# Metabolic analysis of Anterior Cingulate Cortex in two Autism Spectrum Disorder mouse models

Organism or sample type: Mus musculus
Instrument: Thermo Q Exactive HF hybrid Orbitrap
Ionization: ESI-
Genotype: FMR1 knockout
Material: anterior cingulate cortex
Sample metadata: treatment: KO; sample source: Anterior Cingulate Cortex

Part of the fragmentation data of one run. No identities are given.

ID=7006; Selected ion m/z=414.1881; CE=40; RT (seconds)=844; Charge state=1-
• picco 67.0081: 54
• picco 80.9754: 57
• picco 154.9475: 279
• picco 155.9478: 141
• picco 168.9635: 999
• picco 169.9631: 531
• picco 172.9611: 45
• picco 186.9746: 81
• picco 201.9655: 52
• picco 302.2928: 58
• picco 364.1533: 56
• picco 414.1878: 208

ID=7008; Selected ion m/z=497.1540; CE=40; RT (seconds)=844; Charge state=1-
• picco 99.9266: 49
• picco 100.9337: 43
• picco 115.9210: 614
• picco 116.9289: 999
• picco 180.8908: 768
• picco 239.9070: 57
• picco 243.8646: 52
• picco 302.2877: 65
• picco 393.1459: 51
• picco 410.1128: 34
• picco 417.1975: 77
• picco 437.1346: 232
• picco 455.1410: 38
• picco 497.1535: 86

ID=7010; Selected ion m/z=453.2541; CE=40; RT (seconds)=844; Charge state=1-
• picco 59.0139: 999
• picco 115.9210: 428
• picco 116.9286: 490
• picco 180.8903: 266
• picco 273.1275: 205
• picco 302.2807: 663

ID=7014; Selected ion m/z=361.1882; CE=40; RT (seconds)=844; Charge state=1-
• picco 62.9785: 873
• picco 86.1205: 999
• picco 142.0838: 875

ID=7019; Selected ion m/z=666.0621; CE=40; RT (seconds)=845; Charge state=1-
• picco 257.7977: 298
• picco 302.2847: 464
• picco 402.1095: 268
• picco 666.0559: 999

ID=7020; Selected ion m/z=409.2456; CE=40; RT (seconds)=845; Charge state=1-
• picco 59.0140: 999
• picco 96.9602: 243
• picco 182.9973: 521
• picco 302.2928: 417

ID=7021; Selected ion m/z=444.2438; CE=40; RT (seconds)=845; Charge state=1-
• picco 69.1003: 87
• picco 116.9287: 127
• picco 142.9236: 107
• picco 187.9884: 88
• picco 444.2458: 999

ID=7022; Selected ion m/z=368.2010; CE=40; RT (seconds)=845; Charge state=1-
• picco 56.0711: 427
• picco 214.9759: 441
• picco 279.9679: 588
• picco 280.0023: 531
• picco 302.2850: 999

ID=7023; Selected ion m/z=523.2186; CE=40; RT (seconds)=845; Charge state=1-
• picco 63.9723: 353
• picco 116.9289: 999
• picco 389.2652: 428
• picco 403.1940: 423
• picco 505.2074: 940

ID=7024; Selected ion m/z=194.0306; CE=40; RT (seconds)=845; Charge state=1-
• picco 59.0138: 782
• picco 65.9999: 685
• picco 130.0177: 999
• picco 177.1453: 644

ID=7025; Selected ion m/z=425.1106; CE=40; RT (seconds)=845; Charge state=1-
• picco 79.9577: 41
• picco 99.9262: 809
• picco 115.9214: 95
• picco 166.1786: 41
• picco 183.0131: 137
• picco 197.0300: 46
• picco 218.9769: 80
• picco 232.9922: 63
• picco 323.1683: 51
• picco 325.1836: 70
• picco 339.1678: 48
• picco 361.1492: 242
• picco 425.1107: 999

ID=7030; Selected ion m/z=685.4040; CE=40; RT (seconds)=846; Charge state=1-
• picco 248.0045: 190
• picco 302.2757: 500
• picco 320.2767: 209
• picco 355.9681: 170
• picco 363.1486: 453
• picco 381.1601: 999
• picco 478.7154: 242
• picco 625.3797: 672

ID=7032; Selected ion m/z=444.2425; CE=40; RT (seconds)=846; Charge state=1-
• picco 98.9564: 86
• picco 124.8299: 61
• picco 269.7199: 67
• picco 302.2897: 156
• picco 410.1284: 70
• picco 444.2475: 999

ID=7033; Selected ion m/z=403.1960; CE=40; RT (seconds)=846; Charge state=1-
• picco 76.9703: 366
• picco 142.8396: 98
• picco 150.9896: 150
• picco 302.2862: 305
• picco 303.1823: 344
• picco 321.1924: 999
• picco 403.1958: 177

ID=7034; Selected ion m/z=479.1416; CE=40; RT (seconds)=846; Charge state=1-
• picco 96.9600: 548
• picco 99.9264: 328
• picco 115.9215: 512
• picco 116.9291: 790
• picco 184.0391: 272
• picco 234.9874: 338
• picco 302.2665: 306
• picco 302.3015: 762
• picco 397.2262: 955
• picco 435.1321: 388
• picco 479.1374: 999

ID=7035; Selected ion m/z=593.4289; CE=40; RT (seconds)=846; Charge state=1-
• picco 115.8988: 533
• picco 115.9217: 565
• picco 162.8961: 562
• picco 277.1764: 632
• picco 302.2909: 999
• picco 319.3743: 653
• picco 381.8034: 587
• picco 446.7593: 674
• picco 466.4296: 605

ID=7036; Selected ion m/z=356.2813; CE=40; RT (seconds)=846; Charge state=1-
• picco 90.2190: 903
• picco 116.8246: 847
• picco 121.1724: 892
• picco 236.8241: 999

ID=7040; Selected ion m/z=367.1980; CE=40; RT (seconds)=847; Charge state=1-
• picco 83.0945: 314
• picco 169.0410: 374
• picco 296.2177: 371
• picco 305.2851: 999

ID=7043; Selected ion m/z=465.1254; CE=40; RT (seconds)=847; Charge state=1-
• picco 59.0140: 150
• picco 61.8917: 120
• picco 99.9262: 144
• picco 116.9289: 960
• picco 142.9257: 127
• picco 233.9121: 126
• picco 234.9209: 136
• picco 237.8714: 150
• picco 251.9228: 232
• picco 302.3097: 395
• picco 332.9472: 149
• picco 401.7126: 150
• picco 421.1166: 669
• picco 465.1282: 999

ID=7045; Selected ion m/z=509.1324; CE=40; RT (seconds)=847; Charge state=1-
• picco 116.9288: 999
• picco 266.3006: 117
• picco 302.2980: 514
• picco 442.6877: 116
• picco 444.2184: 133

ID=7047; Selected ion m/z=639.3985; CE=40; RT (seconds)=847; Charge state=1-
• picco 107.8926: 105
• picco 149.1373: 135
• picco 153.1339: 114
• picco 323.0222: 113
• picco 363.1498: 386
• picco 395.1760: 999
• picco 639.3929: 219

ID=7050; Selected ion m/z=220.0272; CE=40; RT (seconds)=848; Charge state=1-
• picco 88.0062: 40
• picco 89.0024: 56
• picco 117.9287: 30
• picco 143.9251: 47
• picco 160.9395: 18
• picco 202.0177: 38
• picco 202.8509: 17
• picco 220.0272: 999

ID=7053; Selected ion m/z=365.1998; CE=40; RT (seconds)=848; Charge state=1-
• picco 120.9775: 999
• picco 138.9877: 339
• picco 287.2375: 117
• picco 302.3044: 252
• picco 365.2000: 281

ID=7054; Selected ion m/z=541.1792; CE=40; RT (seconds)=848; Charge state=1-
• picco 54.0660: 49
• picco 99.9259: 73
• picco 115.9212: 618
• picco 116.9289: 999
• picco 149.1464: 50
• picco 180.8910: 861
• picco 461.2235: 73

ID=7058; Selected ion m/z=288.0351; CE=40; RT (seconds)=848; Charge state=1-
• picco 59.3561: 185
• picco 78.5035: 197
• picco 80.7608: 195
• picco 88.9602: 194
• picco 142.9256: 260
• picco 288.0369: 999

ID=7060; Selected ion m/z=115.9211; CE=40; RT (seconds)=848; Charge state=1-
• picco 99.9261: 402
• picco 100.9263: 11
• picco 115.9210: 999

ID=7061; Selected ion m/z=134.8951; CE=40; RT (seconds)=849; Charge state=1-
• picco 99.9262: 55
• picco 120.9776: 7
• picco 134.8950: 999

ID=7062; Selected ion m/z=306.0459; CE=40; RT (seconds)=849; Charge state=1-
• picco 81.0280: 118
• picco 130.0171: 151
• picco 131.0140: 345
• picco 174.0246: 840
• picco 175.0209: 768
• picco 244.0285: 115
• picco 288.0354: 999
• picco 302.2947: 550
• picco 306.0466: 271

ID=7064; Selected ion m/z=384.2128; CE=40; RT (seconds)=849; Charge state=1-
• picco 59.0140: 999
• picco 60.0173: 109
• picco 61.0183: 55
• picco 102.0574: 45
• picco 127.9136: 36
• picco 131.0833: 46
• picco 133.0044: 47
• picco 202.9894: 40
• picco 235.9740: 49
• picco 302.3025: 63
• picco 324.1941: 98
• picco 366.1450: 45

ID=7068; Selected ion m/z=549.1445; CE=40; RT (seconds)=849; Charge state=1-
• picco 131.1013: 210
• picco 142.9254: 999
• picco 302.2838: 303
• picco 303.1816: 407
• picco 304.1821: 371
• picco 305.1634: 266
• picco 549.1387: 577

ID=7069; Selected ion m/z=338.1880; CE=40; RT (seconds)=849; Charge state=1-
• picco 115.9218: 171
• picco 232.9456: 188
• picco 271.8528: 200
• picco 306.1613: 256
• picco 338.1910: 999

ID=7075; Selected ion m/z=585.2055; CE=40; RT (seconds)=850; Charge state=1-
• picco 80.9712: 106
• picco 115.9208: 530
• picco 116.9289: 999
• picco 122.8930: 101
• picco 129.9099: 107
• picco 180.8907: 763
• picco 192.8544: 108
• picco 200.0052: 109
• picco 302.2986: 198
• picco 585.2093: 119

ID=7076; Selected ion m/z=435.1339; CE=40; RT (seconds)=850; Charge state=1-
• picco 89.0421: 113
• picco 119.9357: 105
• picco 214.7737: 108
• picco 223.9552: 116
• picco 237.8700: 207
• picco 302.2738: 238
• picco 302.3105: 261
• picco 304.9216: 125
• picco 307.0464: 133
• picco 321.0511: 143
• picco 435.1326: 999

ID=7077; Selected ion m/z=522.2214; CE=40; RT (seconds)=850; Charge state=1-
• picco 66.1123: 220
• picco 67.4091: 217
• picco 80.9692: 217
• picco 83.3594: 213
• picco 171.4640: 233
• picco 302.2898: 999
• picco 504.2115: 706

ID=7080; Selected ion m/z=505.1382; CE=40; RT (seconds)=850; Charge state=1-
• picco 67.0074: 260
• picco 76.0666: 287
• picco 142.9253: 333
• picco 295.1973: 319
• picco 505.1375: 999

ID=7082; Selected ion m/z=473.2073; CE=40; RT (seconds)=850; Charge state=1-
• picco 129.9079: 736
• picco 168.9643: 847
• picco 228.9304: 999
• picco 248.2684: 917
• picco 383.1631: 898

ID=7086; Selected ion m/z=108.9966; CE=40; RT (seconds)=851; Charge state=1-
• picco 69.0504: 36
• picco 76.9703: 999
• picco 81.9512: 39
• picco 90.9857: 53
• picco 94.9805: 251
• picco 108.9967: 324

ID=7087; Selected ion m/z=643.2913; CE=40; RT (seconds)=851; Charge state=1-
• picco 102.0978: 447
• picco 106.9920: 430
• picco 122.9805: 390
• picco 132.1002: 404
• picco 152.9960: 999
• picco 204.2061: 424
• picco 276.8546: 443
• picco 284.7077: 412
• picco 302.2931: 910
• picco 412.9806: 433
• picco 495.5560: 427
• picco 643.2867: 876

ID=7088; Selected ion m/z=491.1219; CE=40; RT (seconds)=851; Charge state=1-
• picco 142.9249: 266
• picco 277.9189: 187
• picco 302.2688: 161
• picco 302.3044: 461
• picco 307.7424: 153
• picco 491.1228: 999

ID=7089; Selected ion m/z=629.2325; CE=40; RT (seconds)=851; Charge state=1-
• picco 115.9207: 446
• picco 116.9287: 999
• picco 180.8905: 755
• picco 302.3032: 578
• picco 368.6805: 158
• picco 627.1000: 164

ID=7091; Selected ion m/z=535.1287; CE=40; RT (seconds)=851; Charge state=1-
• picco 50.2040: 243
• picco 53.6720: 247
• picco 59.3393: 248
• picco 79.6029: 231
• picco 83.9681: 291
• picco 131.6990: 286
• picco 142.9256: 999
• picco 270.4622: 236
• picco 535.1266: 316

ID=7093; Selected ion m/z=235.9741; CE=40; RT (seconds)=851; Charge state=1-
• picco 59.0140: 999
• picco 60.0174: 20
• picco 191.9844: 78
• picco 208.9506: 34
• picco 235.9744: 50

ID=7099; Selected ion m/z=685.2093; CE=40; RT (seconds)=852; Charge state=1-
• picco 78.9593: 999
• picco 139.9084: 74
• picco 152.9967: 149
• picco 155.9028: 142
• picco 169.9190: 118
• picco 177.1819: 60
• picco 307.6706: 65
• picco 314.9565: 172
• picco 363.1495: 190
• picco 364.2594: 56
• picco 381.1610: 435
• picco 625.1911: 837
• picco 625.3771: 204

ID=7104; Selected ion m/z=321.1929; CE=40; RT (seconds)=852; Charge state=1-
• picco 74.9910: 36
• picco 76.9703: 448
• picco 93.0016: 17
• picco 94.9809: 74
• picco 134.9942: 47
• picco 136.9736: 24
• picco 149.0096: 19
• picco 150.9893: 85
• picco 152.9686: 37
• picco 161.0103: 9
• picco 287.1512: 62
• picco 303.1822: 406
• picco 305.1617: 64
• picco 321.1927: 999

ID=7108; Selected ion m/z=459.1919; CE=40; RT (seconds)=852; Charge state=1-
• picco 154.9476: 999
• picco 214.9156: 230
• picco 262.8859: 157
• picco 270.9238: 247
• picco 302.2806: 456
• picco 306.9435: 148
• picco 320.8964: 159
• picco 399.1689: 429
• picco 445.4964: 163

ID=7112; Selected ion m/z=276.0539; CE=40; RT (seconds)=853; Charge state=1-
• picco 95.9713: 146
• picco 110.0716: 146
• picco 130.0179: 951
• picco 131.0142: 999
• picco 142.9259: 149
• picco 143.9249: 194
• picco 144.0336: 336
• picco 145.0296: 484
• picco 232.0486: 370
• picco 261.8577: 149
• picco 276.0547: 469

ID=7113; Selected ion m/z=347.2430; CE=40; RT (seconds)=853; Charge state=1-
• picco 66.4242: 717
• picco 69.7650: 740
• picco 84.3096: 754
• picco 84.9164: 732
• picco 148.1828: 800
• picco 241.5761: 809
• picco 293.1786: 999

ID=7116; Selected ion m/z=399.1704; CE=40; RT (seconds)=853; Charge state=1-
• picco 154.9478: 999
• picco 172.9583: 75
• picco 381.1601: 30
• picco 383.1402: 20
• picco 399.1705: 104

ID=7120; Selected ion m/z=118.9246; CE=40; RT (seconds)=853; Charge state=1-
• picco 80.8867: 6
• picco 99.9259: 16
• picco 101.9242: 33
• picco 101.9305: 7
• picco 102.9301: 7
• picco 118.9246: 999

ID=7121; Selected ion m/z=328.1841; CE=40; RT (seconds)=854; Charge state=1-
• picco 130.9957: 11
• picco 184.0155: 16
• picco 185.0072: 192
• picco 186.0112: 168
• picco 328.1853: 999

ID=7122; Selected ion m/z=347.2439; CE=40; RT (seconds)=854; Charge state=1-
• picco 59.0140: 624
• picco 96.9605: 640
• picco 293.1795: 584
• picco 302.2979: 999

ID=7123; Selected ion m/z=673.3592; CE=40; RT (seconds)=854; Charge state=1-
• picco 183.0126: 361
• picco 302.2857: 94
• picco 325.1851: 999
• picco 535.0580: 45
• picco 673.3582: 146

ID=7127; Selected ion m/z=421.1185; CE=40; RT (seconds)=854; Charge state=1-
• picco 99.9261: 89
• picco 177.9034: 53
• picco 233.9124: 147
• picco 234.9176: 115
• picco 235.8908: 47
• picco 236.8620: 108
• picco 237.8710: 180
• picco 246.9193: 44
• picco 251.9227: 220
• picco 261.9434: 114
• picco 302.3054: 35
• picco 403.1071: 49
• picco 406.0943: 61
• picco 421.1180: 999

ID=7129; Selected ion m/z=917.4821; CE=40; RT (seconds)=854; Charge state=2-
• picco 126.0562: 64
• picco 138.0568: 48
• picco 142.0514: 48
• picco 150.0565: 24
• picco 152.9961: 63
• picco 154.0513: 29
• picco 290.0888: 318
• picco 291.0925: 37
• picco 302.2981: 35
• picco 581.1843: 34
• picco 917.4805: 999
• picco 1544.8761: 139
• picco 1545.8566: 138
• picco 1546.8562: 39

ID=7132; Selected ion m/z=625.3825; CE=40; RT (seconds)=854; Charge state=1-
• picco 53.9093: 26
• picco 73.0797: 27
• picco 78.9593: 164
• picco 155.9034: 32
• picco 210.9554: 65
• picco 302.2997: 93
• picco 363.1505: 300
• picco 365.1282: 92
• picco 381.1602: 999
• picco 625.3826: 236

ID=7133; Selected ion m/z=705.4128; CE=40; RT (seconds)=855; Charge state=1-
• picco 93.9251: 133
• picco 95.0341: 149
• picco 96.9603: 682
• picco 130.9552: 178
• picco 302.2988: 270
• picco 510.3527: 163
• picco 705.4086: 999

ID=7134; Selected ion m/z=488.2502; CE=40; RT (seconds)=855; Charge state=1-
• picco 130.0176: 477
• picco 131.0144: 484
• picco 144.1030: 234
• picco 300.0402: 230
• picco 302.2822: 857
• picco 357.2233: 345
• picco 444.2466: 310
• picco 488.2495: 999

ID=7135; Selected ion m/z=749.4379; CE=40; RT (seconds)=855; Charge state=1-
• picco 96.9603: 385
• picco 101.1411: 300
• picco 106.0190: 239
• picco 140.0447: 253
• picco 269.9382: 330
• picco 287.7638: 274
• picco 391.9989: 275
• picco 749.4313: 999

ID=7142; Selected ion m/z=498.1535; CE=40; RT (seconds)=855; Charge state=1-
• picco 152.8533: 95
• picco 302.2779: 149
• picco 302.3132: 103
• picco 394.1397: 120
• picco 396.1214: 224
• picco 412.1490: 202
• picco 414.1297: 235
• picco 438.1329: 588
• picco 456.1418: 999
• picco 491.5326: 109

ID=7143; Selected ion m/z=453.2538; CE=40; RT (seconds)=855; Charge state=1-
• picco 59.0140: 999
• picco 78.9592: 252
• picco 84.9684: 150
• picco 172.9670: 153
• picco 183.0116: 163
• picco 228.2043: 335
• picco 302.3002: 311
• picco 315.9064: 154
• picco 325.1832: 264
• picco 393.2311: 209
• picco 417.4606: 167
